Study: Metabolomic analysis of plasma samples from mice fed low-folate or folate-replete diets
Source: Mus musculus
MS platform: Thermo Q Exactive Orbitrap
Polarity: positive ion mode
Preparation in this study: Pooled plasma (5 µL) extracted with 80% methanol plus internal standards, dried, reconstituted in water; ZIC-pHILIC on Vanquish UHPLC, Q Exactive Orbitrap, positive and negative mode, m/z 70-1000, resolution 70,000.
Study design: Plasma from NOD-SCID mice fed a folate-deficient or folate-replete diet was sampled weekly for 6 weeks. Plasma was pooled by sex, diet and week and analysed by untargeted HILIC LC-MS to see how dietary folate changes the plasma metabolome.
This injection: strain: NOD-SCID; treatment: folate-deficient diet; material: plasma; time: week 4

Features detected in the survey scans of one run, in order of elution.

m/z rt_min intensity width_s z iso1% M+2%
254.175 6.98 4.9e4 17 - - -
157.061 7.00 2.5e5 13 - - -
236.916 7.00 9.6e4 103 - - -
169.086 7.00 8.1e4 26 - - -
406.203 7.00 7.5e4 17 - - -
153.066 7.00 6.3e4 10 - - -
232.118 7.00 6.1e4 16 - - -
188.103 7.02 7.9e4 11 - - -
297.160 7.02 7.7e4 44 - - -
236.082 7.02 7.3e4 23 - - -
212.164 7.02 6.6e4 10 - - -
787.663 7.02 5.0e4 10 - - -
212.078 7.04 1.5e5 26 - - -
120.066 7.04 9.6e4 56 - - -
74.068 7.04 6.1e4 11 - - -
217.155 7.06 1.8e5 13 - - -
618.182 7.06 1.6e5 61 - - -
980.764 7.06 1.4e5 13 - - -
981.338 7.06 1.1e5 7 - - -
184.108 7.06 7.0e4 10 - - -
166.073 7.08 1.6e5 14 - - -
212.115 7.08 1.4e5 48 - - -
98.071 7.08 8.2e4 43 - - -
107.070 7.08 6.9e4 8 - - -
578.274 7.08 6.0e4 22 - - -
167.107 7.08 5.3e4 29 - - -
194.118 7.10 4.6e5 319 - - -
317.207 7.10 7.6e4 16 - - -
452.322 7.10 6.5e4 30 - - -
275.164 7.10 5.7e4 8 - - -
149.027 7.10 5.4e4 10 - - -
111.117 7.10 4.4e4 6 - - -
84.081 7.12 2.8e5 11 - - -
729.368 7.12 2.0e5 27 - - -
926.905 7.12 1.6e5 31 - - -
400.887 7.12 1.1e5 42 - - -
657.202 7.12 9.0e4 37 - - -
283.127 7.12 7.0e4 8 - - -
145.979 7.12 6.4e4 12 - - -
192.138 7.12 6.2e4 8 - - -
178.107 7.14 4.3e5 12 - - -
295.129 7.14 4.1e5 16 - - -
129.102 7.14 3.9e5 13 - - -
759.015 7.14 1.1e5 25 - - -
434.039 7.14 1.1e5 71 - - -
87.511 7.14 8.9e4 11 - - -
926.794 7.14 8.8e4 10 - - -
90.066 7.14 8.6e4 7 - - -
834.917 7.16 4.7e5 20 - - -
927.018 7.16 3.6e5 29 - - -
212.112 7.16 1.8e5 51 - - -
257.075 7.16 1.4e5 12 - - -
118.120 7.16 1.3e5 5 - - -
84.508 7.16 8.5e4 24 - - -
980.620 7.16 7.4e4 11 - - -
462.147 7.16 7.0e4 14 - - -
256.263 7.16 6.1e4 22 - - -
800.615 7.16 6.0e4 12 - - -
235.075 7.16 5.1e4 13 - - -
119.093 7.16 4.6e4 10 - - -
162.050 7.18 3.8e5 13 - - -
118.082 7.18 2.2e5 12 - - -
118.090 7.18 1.8e5 14 - - -
262.091 7.18 1.6e5 14 - - -
118.083 7.18 1.6e5 7 - - -
789.097 7.18 1.3e5 11 - - -
96.081 7.18 1.2e5 12 - - -
501.300 7.18 8.9e4 12 - - -
860.798 7.18 8.4e4 10 - - -
115.095 7.18 7.3e4 53 - - -
733.255 7.20 3.5e5 14 1 54 -
290.269 7.20 2.0e5 291 - - -
373.138 7.20 1.1e5 12 - - -
119.084 7.20 1.1e5 12 - - -
215.035 7.20 9.7e4 55 - - -
186.160 7.22 2.3e5 73 - - -
876.551 7.22 2.2e5 18 - - -
273.041 7.22 1.6e5 12 - - -
614.180 7.22 1.5e5 68 - - -
759.288 7.22 1.5e5 11 - - -
356.218 7.22 1.3e5 17 - - -
835.318 7.22 1.1e5 8 - - -
196.064 7.22 9.5e4 14 - - -
270.148 7.22 9.0e4 16 - - -
137.096 7.22 8.5e4 11 - - -
76.088 7.22 8.4e4 6 - - -
245.150 7.22 7.1e4 18 - - -
168.113 7.22 6.9e4 14 - - -
209.069 7.22 6.7e4 16 - - -
100.112 7.22 6.1e4 11 - - -
220.182 7.22 5.6e4 20 - - -
500.297 7.24 2.4e5 16 - - -
981.051 7.24 1.9e5 13 - - -
835.217 7.24 1.9e5 10 - - -
159.113 7.24 1.6e5 14 - - -
758.923 7.24 1.6e5 13 - - -
878.554 7.24 1.4e5 14 - - -
123.097 7.24 1.1e5 16 - - -
171.090 7.24 1.0e5 16 - - -
759.107 7.24 1.0e5 11 - - -
